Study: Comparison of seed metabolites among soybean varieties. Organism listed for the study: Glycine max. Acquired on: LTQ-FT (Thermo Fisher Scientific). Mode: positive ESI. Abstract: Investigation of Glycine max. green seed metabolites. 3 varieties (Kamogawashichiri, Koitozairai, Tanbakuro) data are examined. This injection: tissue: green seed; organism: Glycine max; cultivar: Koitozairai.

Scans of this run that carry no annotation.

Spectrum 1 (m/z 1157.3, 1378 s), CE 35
519.2;100.0 / 969.6;8.3

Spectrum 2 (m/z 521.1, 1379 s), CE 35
271.2;100.0 / 272.2;24.5 / 433.1;5.5

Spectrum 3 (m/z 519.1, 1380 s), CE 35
271.2;100.0 / 272.1;12.3 / 433.0;5.5

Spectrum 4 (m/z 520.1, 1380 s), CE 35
271.1;100.0 / 272.1;15.4 / 433.0;5.3

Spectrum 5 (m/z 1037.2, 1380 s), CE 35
519.1;100.0

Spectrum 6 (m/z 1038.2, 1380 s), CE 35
519.2;100.0

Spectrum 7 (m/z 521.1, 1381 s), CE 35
271.1;100.0 / 272.1;21.4 / 433.1;5.9

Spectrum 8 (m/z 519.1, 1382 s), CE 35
271.1;100.0 / 272.2;14.5 / 433.1;4.9

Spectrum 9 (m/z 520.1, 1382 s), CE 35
271.2;100.0 / 272.2;16.8 / 433.1;4.8

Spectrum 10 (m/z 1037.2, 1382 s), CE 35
519.2;100.0

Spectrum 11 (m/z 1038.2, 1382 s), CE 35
519.1;100.0

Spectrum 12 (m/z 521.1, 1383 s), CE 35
271.1;100.0 / 272.2;18.0 / 433.1;5.6

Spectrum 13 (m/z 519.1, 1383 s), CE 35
271.1;100.0 / 272.1;13.9 / 433.1;4.9

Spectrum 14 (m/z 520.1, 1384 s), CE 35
271.1;100.0 / 272.2;15.0 / 433.1;6.0

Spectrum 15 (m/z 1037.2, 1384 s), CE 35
519.1;100.0

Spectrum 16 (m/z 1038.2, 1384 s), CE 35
519.2;100.0

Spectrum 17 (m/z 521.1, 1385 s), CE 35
271.1;100.0 / 272.1;20.1 / 433.0;5.4

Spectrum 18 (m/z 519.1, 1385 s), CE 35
271.1;100.0 / 272.1;14.8 / 433.0;4.3

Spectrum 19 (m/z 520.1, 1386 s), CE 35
271.1;100.0 / 272.1;13.9 / 433.0;5.6

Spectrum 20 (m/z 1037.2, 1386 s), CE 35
519.2;100.0

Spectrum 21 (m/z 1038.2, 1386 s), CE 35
519.1;100.0

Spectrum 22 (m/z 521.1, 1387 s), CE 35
271.1;100.0 / 272.1;18.5 / 433.0;6.4

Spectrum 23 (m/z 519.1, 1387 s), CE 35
271.1;100.0 / 272.1;14.6 / 433.0;5.1

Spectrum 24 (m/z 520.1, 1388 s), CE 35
271.1;100.0 / 272.2;14.3 / 433.1;5.4

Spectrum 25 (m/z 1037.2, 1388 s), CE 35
519.1;100.0 / 951.8;3.5

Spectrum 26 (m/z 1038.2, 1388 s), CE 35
519.1;100.0

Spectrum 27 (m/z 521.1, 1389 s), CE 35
271.1;100.0 / 272.1;18.3 / 433.1;6.4

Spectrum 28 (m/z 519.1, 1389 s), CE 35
271.1;100.0 / 272.1;13.1 / 433.1;4.6

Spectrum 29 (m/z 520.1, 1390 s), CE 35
271.1;100.0 / 272.2;14.8 / 433.1;5.3

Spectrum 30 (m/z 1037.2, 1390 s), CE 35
519.0;100.0 / 810.8;7.1 / 976.4;4.4

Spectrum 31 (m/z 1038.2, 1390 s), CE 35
519.1;100.0

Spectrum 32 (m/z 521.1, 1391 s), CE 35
271.2;100.0 / 272.2;18.7 / 433.1;5.5

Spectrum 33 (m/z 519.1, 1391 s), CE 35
271.1;100.0 / 272.1;11.8 / 433.1;4.1

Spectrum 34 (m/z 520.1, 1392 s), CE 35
271.1;100.0 / 272.2;14.9 / 433.2;4.5

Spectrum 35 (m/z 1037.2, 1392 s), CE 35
519.1;100.0 / 810.9;9.2 / 998.0;4.6

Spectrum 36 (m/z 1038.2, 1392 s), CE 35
519.1;100.0 / 520.3;6.6

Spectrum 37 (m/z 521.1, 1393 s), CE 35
271.2;100.0 / 272.2;18.1 / 433.1;5.2

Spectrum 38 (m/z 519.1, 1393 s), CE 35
271.1;100.0 / 272.1;13.2 / 433.1;3.7

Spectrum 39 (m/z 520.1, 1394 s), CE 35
271.1;100.0 / 272.1;13.5 / 433.0;5.0

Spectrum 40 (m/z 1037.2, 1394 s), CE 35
519.1;100.0 / 737.1;6.8 / 739.4;4.2 / 997.7;11.8 / 1005.1;7.0

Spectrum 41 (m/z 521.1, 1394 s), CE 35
271.1;100.0 / 272.2;18.2 / 273.2;3.1 / 433.1;5.2

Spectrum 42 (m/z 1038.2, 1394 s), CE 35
519.1;100.0 / 520.0;5.6 / 970.3;5.4 / 980.7;3.7 / 998.9;9.1 / 1002.1;4.3

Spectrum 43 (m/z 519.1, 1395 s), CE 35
271.1;100.0 / 272.1;12.3 / 433.1;4.3

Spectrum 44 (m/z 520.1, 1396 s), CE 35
271.2;100.0 / 272.2;14.9 / 273.2;3.1 / 433.0;5.1

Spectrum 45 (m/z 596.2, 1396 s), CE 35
177.1;24.0 / 367.1;14.5 / 385.0;24.4 / 411.2;10.8 / 519.2;3.1 / 560.9;100.0 / 578.2;8.3 / 578.9;6.5

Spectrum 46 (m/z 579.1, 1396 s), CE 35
177.1;100.0 / 273.2;25.1 / 367.1;54.6 / 385.1;49.3 / 411.2;29.4 / 543.1;29.3 / 549.5;36.6 / 550.3;12.6 / 561.0;61.1 / 570.0;18.0

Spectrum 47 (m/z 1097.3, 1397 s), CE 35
519.1;100.0 / 521.3;3.9 / 711.5;5.5 / 731.1;4.2 / 950.3;10.9 / 966.7;47.5 / 967.4;7.3 / 1078.4;4.9

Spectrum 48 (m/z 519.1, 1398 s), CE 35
271.1;100.0 / 272.1;14.4 / 433.0;5.6

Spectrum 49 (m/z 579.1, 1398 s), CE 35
177.2;96.2 / 273.1;19.7 / 367.2;58.5 / 385.1;24.3 / 411.1;25.8 / 431.1;18.5 / 547.4;24.8 / 549.2;21.9 / 550.2;18.9 / 561.2;100.0

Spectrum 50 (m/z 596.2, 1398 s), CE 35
177.2;29.0 / 367.2;17.3 / 385.0;33.9 / 411.0;14.0 / 560.3;23.1 / 561.0;100.0 / 578.3;12.9 / 578.9;4.7

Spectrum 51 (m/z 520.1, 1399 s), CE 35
271.1;100.0 / 272.1;14.2 / 273.1;10.0 / 433.1;4.5

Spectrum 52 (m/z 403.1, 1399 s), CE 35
217.0;6.9 / 313.2;3.2 / 329.2;6.5 / 367.0;58.8 / 383.0;4.1 / 384.5;20.8 / 385.2;100.0

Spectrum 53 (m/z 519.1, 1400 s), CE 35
271.1;100.0 / 272.2;12.4 / 433.1;4.3

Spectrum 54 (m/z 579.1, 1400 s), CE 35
177.1;100.0 / 367.2;39.1 / 385.3;25.1 / 393.2;9.3 / 411.1;25.9 / 519.2;11.8 / 547.4;11.3 / 548.4;12.8 / 561.0;62.7 / 569.6;19.6

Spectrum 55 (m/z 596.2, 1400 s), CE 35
177.1;34.8 / 367.1;18.3 / 384.5;5.6 / 385.1;28.5 / 411.1;16.7 / 560.3;26.2 / 561.0;100.0 / 578.6;14.3

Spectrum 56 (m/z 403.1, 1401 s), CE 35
168.1;3.7 / 169.2;4.2 / 217.1;4.1 / 329.2;3.8 / 367.0;35.9 / 383.1;3.3 / 384.5;23.3 / 385.2;100.0 / 386.2;4.4

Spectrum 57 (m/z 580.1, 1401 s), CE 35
177.1;96.3 / 367.3;52.6 / 368.2;9.4 / 385.0;47.3 / 393.1;10.3 / 411.0;11.9 / 550.9;10.9 / 560.9;100.0 / 561.9;19.2 / 569.6;14.0

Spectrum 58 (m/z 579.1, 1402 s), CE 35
177.2;100.0 / 195.4;9.7 / 367.2;38.0 / 393.2;14.7 / 411.1;13.2 / 549.3;26.3 / 550.3;20.8 / 560.9;81.0 / 569.7;16.4 / 570.5;16.3

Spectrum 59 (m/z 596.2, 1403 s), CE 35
177.1;23.1 / 367.2;13.5 / 385.0;27.5 / 411.1;13.7 / 560.9;100.0 / 578.7;11.3

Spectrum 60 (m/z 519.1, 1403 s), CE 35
271.1;100.0 / 272.1;13.1 / 433.0;3.7

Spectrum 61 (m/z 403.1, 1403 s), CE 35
169.0;7.8 / 237.1;10.0 / 281.1;8.0 / 305.2;8.2 / 313.2;10.6 / 325.0;9.0 / 367.1;43.4 / 384.5;32.5 / 385.3;100.0 / 386.3;11.5

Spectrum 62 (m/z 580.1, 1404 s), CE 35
177.2;80.7 / 367.3;39.3 / 368.4;16.3 / 385.2;24.7 / 386.2;11.2 / 411.2;23.5 / 550.3;15.7 / 560.9;100.0 / 562.0;16.7 / 569.4;12.5

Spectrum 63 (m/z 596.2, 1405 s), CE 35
177.2;35.6 / 367.2;17.6 / 385.0;37.9 / 411.0;21.7 / 519.2;3.9 / 560.5;42.7 / 561.1;100.0 / 577.8;3.1 / 578.6;17.0

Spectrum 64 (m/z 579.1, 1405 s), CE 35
177.2;100.0 / 365.4;18.5 / 367.3;77.1 / 385.2;26.5 / 393.3;12.5 / 465.6;13.6 / 549.8;61.7 / 560.5;45.8 / 561.2;94.6 / 563.4;11.7

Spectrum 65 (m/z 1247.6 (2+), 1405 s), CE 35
421.4;53.8 / 439.6;44.2 / 565.1;42.4 / 583.3;32.8 / 597.4;77.4 / 601.0;51.1 / 741.3;30.9 / 777.0;44.9 / 939.3;100.0 / 1101.2;34.5

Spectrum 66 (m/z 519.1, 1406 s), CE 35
271.1;100.0 / 272.1;11.8 / 433.0;3.4

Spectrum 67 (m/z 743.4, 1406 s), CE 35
275.3;17.1 / 303.1;19.3 / 321.1;50.5 / 339.0;48.9 / 357.0;79.8 / 386.9;17.2 / 545.2;23.8 / 563.1;14.2 / 707.2;37.2 / 725.1;100.0

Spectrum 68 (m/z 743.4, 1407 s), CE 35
275.3;30.4 / 303.2;37.0 / 321.2;55.2 / 339.1;48.6 / 357.1;66.4 / 387.1;17.5 / 519.0;23.0 / 563.2;25.7 / 707.4;19.9 / 725.2;100.0

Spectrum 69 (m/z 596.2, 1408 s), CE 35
177.1;25.4 / 367.2;15.8 / 385.1;39.1 / 411.0;17.1 / 519.1;3.5 / 560.4;33.9 / 561.1;100.0 / 578.5;26.7

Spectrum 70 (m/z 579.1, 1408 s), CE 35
177.1;37.4 / 271.3;20.4 / 367.2;100.0 / 416.1;21.5 / 482.7;19.6 / 549.7;70.4 / 556.6;24.9 / 560.3;33.5 / 561.1;36.4 / 569.4;22.9

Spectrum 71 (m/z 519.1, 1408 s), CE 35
271.1;100.0 / 272.1;12.6 / 433.1;3.7

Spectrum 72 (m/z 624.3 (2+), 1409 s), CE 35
380.2;15.1 / 395.3;13.5 / 413.3;47.2 / 470.1;33.5 / 543.0;23.0 / 551.1;17.5 / 593.4;18.7 / 607.4;100.0 / 608.5;9.6 / 939.1;8.4

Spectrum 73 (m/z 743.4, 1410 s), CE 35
303.2;66.4 / 321.0;77.2 / 339.0;46.6 / 357.0;100.0 / 518.6;22.1 / 607.3;22.0 / 646.9;28.6 / 707.5;22.9 / 725.0;91.3 / 728.0;23.7

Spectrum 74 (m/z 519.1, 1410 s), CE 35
271.1;100.0 / 272.2;11.3 / 433.0;4.2

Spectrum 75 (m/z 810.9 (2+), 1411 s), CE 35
665.9;8.9 / 666.6;13.2 / 679.8;36.1 / 680.5;34.5 / 722.7;18.5 / 736.6;100.0 / 737.6;18.7 / 788.1;13.4 / 1164.6;17.8 / 1165.6;11.0

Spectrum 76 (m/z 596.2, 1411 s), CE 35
177.0;28.3 / 367.2;13.0 / 384.6;13.4 / 385.3;17.5 / 402.5;3.8 / 411.0;10.3 / 559.7;3.4 / 561.0;100.0 / 577.7;6.0 / 578.6;10.9

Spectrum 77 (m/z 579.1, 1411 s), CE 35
271.0;27.6 / 273.2;45.2 / 367.3;67.4 / 520.7;29.7 / 543.2;21.3 / 548.7;36.4 / 549.5;100.0 / 551.0;24.8 / 560.7;28.9 / 569.5;82.4

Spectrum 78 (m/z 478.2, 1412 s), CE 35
195.2;100.0 / 213.0;10.4 / 231.1;49.2 / 248.9;70.8 / 303.2;14.4 / 321.1;12.0 / 381.3;13.9 / 407.2;35.9 / 425.0;70.0 / 442.9;84.8

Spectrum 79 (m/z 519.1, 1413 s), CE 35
271.1;100.0 / 272.1;12.6 / 433.1;4.3

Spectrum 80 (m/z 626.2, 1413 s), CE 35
181.2;16.2 / 207.1;16.3 / 413.3;57.1 / 414.6;28.5 / 415.2;55.1 / 432.9;14.8 / 590.9;56.0 / 593.4;16.0 / 607.3;100.0 / 608.3;41.2

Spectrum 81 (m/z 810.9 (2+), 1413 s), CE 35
666.2;36.2 / 679.9;59.0 / 680.5;54.2 / 723.1;19.4 / 736.3;100.0 / 737.1;94.2 / 788.2;24.5 / 1065.6;14.3 / 1164.6;29.2 / 1165.5;17.8

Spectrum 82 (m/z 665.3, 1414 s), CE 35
207.1;26.6 / 261.1;100.0 / 278.8;40.9 / 440.6;25.3 / 449.3;15.7 / 467.1;12.8 / 484.9;13.9 / 629.3;18.5 / 646.7;26.9 / 647.4;41.5

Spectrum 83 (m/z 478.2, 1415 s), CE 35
195.1;100.0 / 213.0;12.9 / 231.0;52.4 / 249.0;84.6 / 303.2;17.1 / 381.1;16.5 / 407.1;41.5 / 425.0;70.3 / 442.4;12.9 / 443.1;86.1

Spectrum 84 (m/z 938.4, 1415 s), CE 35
325.4;37.5 / 437.3;24.8 / 438.2;33.3 / 478.0;100.0 / 631.1;37.5 / 703.1;41.9 / 775.2;34.3 / 776.4;57.3 / 833.8;46.1 / 919.2;47.1

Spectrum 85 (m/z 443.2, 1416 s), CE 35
127.1;7.5 / 195.2;7.8 / 213.0;9.9 / 231.0;34.2 / 249.0;63.8 / 294.9;9.5 / 381.3;10.4 / 407.2;25.7 / 424.5;13.3 / 425.2;100.0

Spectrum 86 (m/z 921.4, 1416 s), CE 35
321.5;18.1 / 440.5;14.4 / 443.2;50.5 / 461.1;14.4 / 479.2;48.5 / 652.1;31.9 / 654.6;28.4 / 690.7;23.6 / 901.7;14.0 / 903.9;100.0

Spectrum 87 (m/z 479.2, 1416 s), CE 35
195.2;93.1 / 196.2;11.6 / 231.0;46.9 / 249.0;71.7 / 381.2;14.3 / 407.2;34.5 / 424.3;11.7 / 425.1;53.4 / 442.9;100.0 / 444.1;16.2

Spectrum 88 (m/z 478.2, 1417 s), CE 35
195.1;100.0 / 231.0;49.2 / 249.0;61.9 / 303.1;14.2 / 321.1;10.4 / 381.2;13.6 / 407.1;37.5 / 425.0;63.8 / 442.3;11.4 / 443.1;76.8

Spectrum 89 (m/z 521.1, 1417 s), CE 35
195.1;11.9 / 271.2;87.5 / 272.3;15.7 / 273.2;100.0 / 297.2;24.7 / 315.2;40.7 / 339.1;22.2 / 381.2;31.7 / 485.1;39.6 / 503.1;63.1

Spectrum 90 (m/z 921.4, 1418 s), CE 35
433.1;11.7 / 461.4;14.9 / 803.1;19.1 / 828.5;37.9 / 861.3;14.8 / 875.9;32.1 / 883.3;23.2 / 884.7;31.1 / 888.3;33.6 / 905.7;100.0

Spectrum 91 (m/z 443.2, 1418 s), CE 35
127.1;6.1 / 195.2;4.5 / 213.0;6.5 / 231.1;21.4 / 249.0;51.5 / 381.3;7.3 / 407.3;21.5 / 425.2;100.0

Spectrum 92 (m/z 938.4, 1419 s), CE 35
419.7;9.7 / 475.9;10.4 / 617.5;10.2 / 622.1;11.3 / 631.0;21.6 / 632.5;17.4 / 687.5;13.4 / 707.3;11.2 / 775.1;100.0 / 918.5;39.1

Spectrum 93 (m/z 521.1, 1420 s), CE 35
195.2;10.6 / 271.1;39.1 / 273.2;100.0 / 297.1;21.6 / 315.2;39.7 / 339.3;17.7 / 381.1;30.1 / 383.2;10.4 / 485.1;35.0 / 503.1;58.4

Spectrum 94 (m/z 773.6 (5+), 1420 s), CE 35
753.6;7.0 / 904.9;4.2 / 924.0;5.2 / 926.7;3.4 / 929.5;18.6 / 930.2;7.9 / 937.8;9.5 / 938.7;3.9 / 941.3;38.2 / 942.0;100.0

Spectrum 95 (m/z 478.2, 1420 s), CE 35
195.1;100.0 / 213.1;11.1 / 231.0;42.9 / 249.0;68.6 / 303.2;11.7 / 381.3;12.6 / 407.2;40.0 / 424.5;9.9 / 425.1;53.4 / 443.0;78.8

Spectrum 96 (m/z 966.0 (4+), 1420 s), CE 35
919.7;83.4 / 920.3;52.1 / 941.6;81.5 / 950.7;30.7 / 1200.9;37.7 / 1207.0;46.7 / 1215.8;89.7 / 1216.6;100.0 / 1254.8;49.8 / 1255.6;57.3

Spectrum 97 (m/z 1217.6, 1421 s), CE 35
421.3;52.2 / 631.0;67.2 / 762.9;58.2 / 775.0;100.0 / 776.2;57.9 / 906.9;91.7 / 908.1;89.8 / 909.0;69.1 / 981.0;64.9 / 1068.7;52.9

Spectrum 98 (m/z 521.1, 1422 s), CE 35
195.2;14.9 / 271.2;39.8 / 273.2;100.0 / 297.2;25.3 / 315.2;41.0 / 339.1;18.3 / 381.2;36.6 / 485.1;35.3 / 503.1;70.1 / 504.1;15.7

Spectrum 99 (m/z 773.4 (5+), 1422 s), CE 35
753.7;13.7 / 905.1;7.3 / 923.9;6.1 / 929.8;32.0 / 930.8;4.5 / 934.6;6.7 / 937.1;5.7 / 938.1;8.3 / 941.5;82.1 / 942.2;100.0

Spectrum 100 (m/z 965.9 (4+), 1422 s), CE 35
919.8;96.1 / 941.5;70.1 / 950.9;41.9 / 1183.1;30.7 / 1201.5;33.6 / 1206.3;47.3 / 1216.3;100.0 / 1217.0;47.8 / 1255.0;59.5 / 1256.0;53.1

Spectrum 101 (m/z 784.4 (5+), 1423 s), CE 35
765.1;13.5 / 919.1;6.0 / 938.3;4.1 / 944.2;33.3 / 948.9;4.2 / 951.5;7.5 / 952.5;7.3 / 953.2;3.6 / 955.7;55.6 / 956.4;100.0

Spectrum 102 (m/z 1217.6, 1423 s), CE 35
437.4;100.0 / 613.0;70.3 / 631.2;98.8 / 763.2;81.3 / 776.9;65.9 / 907.3;98.6 / 909.2;69.2 / 966.5;82.2 / 980.9;75.0 / 1053.0;95.8

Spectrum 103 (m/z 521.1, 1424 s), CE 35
195.1;11.5 / 271.1;74.5 / 273.2;100.0 / 297.2;21.8 / 315.1;39.3 / 339.2;20.4 / 381.1;31.9 / 383.2;11.9 / 485.1;34.3 / 503.1;64.6

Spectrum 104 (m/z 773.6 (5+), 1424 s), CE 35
753.5;5.6 / 754.2;4.5 / 905.5;3.7 / 924.2;6.9 / 929.7;18.6 / 930.5;6.6 / 937.7;6.5 / 938.5;3.5 / 941.2;14.0 / 941.9;100.0

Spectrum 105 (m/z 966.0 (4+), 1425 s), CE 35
919.9;42.0 / 941.7;67.8 / 950.7;23.2 / 951.4;24.0 / 1154.0;29.6 / 1207.0;28.5 / 1216.1;100.0 / 1217.2;32.6 / 1254.9;46.3 / 1255.8;30.5

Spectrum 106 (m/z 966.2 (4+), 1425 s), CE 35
919.5;52.8 / 920.3;71.4 / 941.1;50.0 / 951.0;65.4 / 1201.0;44.0 / 1206.3;62.7 / 1207.3;46.1 / 1215.8;88.7 / 1216.5;94.5 / 1255.0;100.0

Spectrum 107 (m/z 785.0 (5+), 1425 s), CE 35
764.9;10.8 / 765.6;6.6 / 919.1;5.9 / 938.4;8.2 / 944.1;30.1 / 945.1;7.1 / 948.7;6.6 / 952.5;10.8 / 955.8;100.0 / 956.6;85.7

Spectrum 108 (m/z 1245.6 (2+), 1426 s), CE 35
419.4;42.1 / 437.5;58.9 / 455.2;29.2 / 595.3;74.3 / 613.2;32.4 / 631.3;52.7 / 775.2;61.1 / 793.4;44.4 / 937.1;100.0 / 1099.1;46.1

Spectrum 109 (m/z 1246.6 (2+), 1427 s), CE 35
437.3;44.1 / 595.2;44.2 / 613.1;29.1 / 631.0;42.4 / 775.1;60.2 / 793.1;59.4 / 937.2;100.0 / 938.2;24.5 / 1082.9;39.7 / 1099.1;35.1

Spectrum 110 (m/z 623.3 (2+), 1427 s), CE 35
379.1;25.4 / 397.0;23.4 / 469.1;100.0 / 542.0;22.2 / 550.1;51.4 / 599.3;26.9 / 761.3;24.7 / 775.1;37.9 / 811.1;24.0 / 937.2;43.4

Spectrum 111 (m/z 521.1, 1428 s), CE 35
195.1;3.7 / 271.2;100.0 / 272.1;18.3 / 273.1;40.6 / 297.2;6.7 / 315.2;12.4 / 339.1;7.6 / 381.1;11.4 / 485.1;14.2 / 503.1;19.3

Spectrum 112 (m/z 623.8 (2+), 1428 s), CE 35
413.3;16.2 / 460.2;17.4 / 469.2;100.0 / 542.1;34.1 / 550.0;42.1 / 607.3;42.0 / 761.2;22.0 / 775.2;21.2 / 811.2;16.0 / 937.1;25.8

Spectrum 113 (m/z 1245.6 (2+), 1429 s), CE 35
419.5;44.9 / 437.4;92.6 / 455.2;34.8 / 595.3;57.1 / 613.3;27.8 / 631.3;54.2 / 775.1;61.1 / 793.2;53.7 / 937.1;100.0 / 1099.1;37.8

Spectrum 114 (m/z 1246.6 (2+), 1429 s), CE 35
419.4;37.5 / 437.4;56.1 / 595.3;60.5 / 631.3;64.6 / 775.0;64.6 / 793.2;47.3 / 937.2;100.0 / 938.1;49.8 / 1083.1;35.1 / 1099.2;59.3

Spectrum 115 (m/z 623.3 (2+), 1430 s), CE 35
379.1;20.3 / 397.0;13.6 / 459.9;17.7 / 469.1;100.0 / 542.0;32.2 / 550.0;37.6 / 599.1;20.1 / 775.1;22.8 / 811.2;16.1 / 937.2;34.2

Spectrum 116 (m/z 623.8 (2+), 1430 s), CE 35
413.3;31.9 / 461.0;16.9 / 469.3;100.0 / 542.2;29.7 / 550.3;47.6 / 599.3;18.1 / 607.4;61.1 / 761.1;18.4 / 775.1;22.3 / 937.3;34.0

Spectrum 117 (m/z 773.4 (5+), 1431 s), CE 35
753.7;11.5 / 905.0;10.8 / 923.9;4.6 / 929.8;27.8 / 930.7;5.1 / 934.2;3.6 / 937.4;7.4 / 938.6;9.4 / 941.6;100.0 / 942.4;57.1

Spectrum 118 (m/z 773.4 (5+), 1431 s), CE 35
753.8;10.0 / 904.9;4.2 / 905.8;4.4 / 924.0;3.9 / 930.0;27.6 / 935.3;3.3 / 938.5;3.3 / 941.2;15.6 / 942.0;100.0
